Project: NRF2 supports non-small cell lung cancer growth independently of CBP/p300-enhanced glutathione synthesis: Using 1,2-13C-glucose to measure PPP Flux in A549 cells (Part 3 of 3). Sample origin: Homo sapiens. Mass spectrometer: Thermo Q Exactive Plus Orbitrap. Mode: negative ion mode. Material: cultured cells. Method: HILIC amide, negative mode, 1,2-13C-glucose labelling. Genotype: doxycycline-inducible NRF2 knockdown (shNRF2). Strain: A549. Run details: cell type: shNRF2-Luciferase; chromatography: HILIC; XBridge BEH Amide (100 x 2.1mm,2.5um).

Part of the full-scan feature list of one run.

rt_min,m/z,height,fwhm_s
4.15,150.048,9.1e5,5
4.15,309.023,8.8e5,4
4.15,283.264,8.2e5,17
4.15,152.055,3.6e5,1
4.15,231.048,3.1e5,2
4.15,218.991,5.5e5,1
4.16,221.030,5.8e5,6
4.16,184.058,5.4e5,4
4.16,233.007,9.3e5,4
4.16,167.020,5.9e5,2
4.16,200.032,4.3e5,3
4.16,141.011,3.9e5,2
4.16,404.958,5.9e5,2
4.16,141.070,4.4e5,4
4.17,128.958,3.4e6,1
4.17,144.972,2.6e6,1
4.17,308.940,3.2e5,4
4.17,238.994,3.2e6,4
4.18,226.936,3.2e5,2
4.18,520.868,3.1e5,3
4.18,336.971,4.4e6,4
4.18,436.906,3.3e6,3
4.18,548.899,2.2e6,2
4.18,322.955,1.9e6,4
4.18,420.933,1.4e6,3
4.18,532.925,1.3e6,3
4.18,534.883,1.2e6,2
4.18,324.914,1.1e6,3
4.18,646.876,9.4e5,2
4.18,224.978,9.0e5,4
4.18,422.891,7.4e5,3
4.18,518.909,6.9e5,3
4.18,632.861,6.1e5,2
4.18,630.902,5.7e5,3
4.18,616.887,3.7e5,3
4.18,130.957,3.1e5,4
4.19,61.017,4.5e6,3
4.19,434.948,3.3e6,3
4.19,240.952,2.2e6,3
4.19,406.917,4.7e5,4
4.19,648.875,3.7e5,2
4.19,269.249,3.7e5,30
4.19,139.974,6.0e5,3
4.19,132.945,4.8e5,4
4.20,245.043,1.4e6,3
4.20,418.974,7.8e5,5
4.20,247.050,5.0e5,2
4.20,310.956,3.0e5,4
4.20,516.951,4.5e5,4
4.21,61.017,4.6e6,5
4.21,116.071,2.9e6,2
4.21,89.023,2.9e6,2
4.21,91.030,1.8e6,3
4.21,221.030,3.6e5,2
4.21,217.003,3.6e5,11
4.21,207.987,3.2e5,1
4.21,401.943,3.2e5,1
4.22,89.023,3.0e6,1
4.22,168.988,1.9e6,2
4.22,191.973,1.9e6,1
4.22,282.005,8.9e5,1
4.22,385.970,4.6e5,1
4.22,115.030,3.2e5,3
4.22,371.954,3.0e5,1
4.22,63.961,4.6e6,2
4.22,64.969,1.6e6,2
4.22,266.032,1.1e6,1
4.22,140.962,1.1e6,2
4.22,287.993,8.2e5,1
4.22,418.994,5.7e5,1
4.22,355.980,5.6e5,1
4.22,194.963,4.9e5,1
4.22,131.949,4.8e5,1
4.22,336.991,3.8e5,1
4.22,203.017,3.4e5,2
4.22,109.011,3.2e5,1
4.23,306.981,1.9e6,2
4.23,403.020,1.4e6,1
4.23,451.999,1.4e6,1
4.23,369.996,1.4e6,1
4.23,124.006,1.3e6,2
4.23,145.964,1.1e6,2
4.23,321.017,1.1e6,1
4.23,437.983,6.3e5,1
4.23,500.977,4.8e5,1
4.23,374.969,4.0e5,1
4.23,389.004,3.8e5,1
4.23,292.966,3.2e5,1
4.23,403.000,4.8e6,2
4.23,340.006,2.3e6,2
4.23,388.984,1.8e6,2
4.23,258.003,1.4e6,1
4.23,470.988,1.3e6,1
4.23,552.991,9.2e5,2
4.23,485.023,8.5e5,1
4.23,534.001,8.3e5,1
4.23,616.005,4.4e5,1
4.23,567.027,3.9e5,1
4.24,518.028,5.1e6,2
4.24,485.003,3.2e6,2
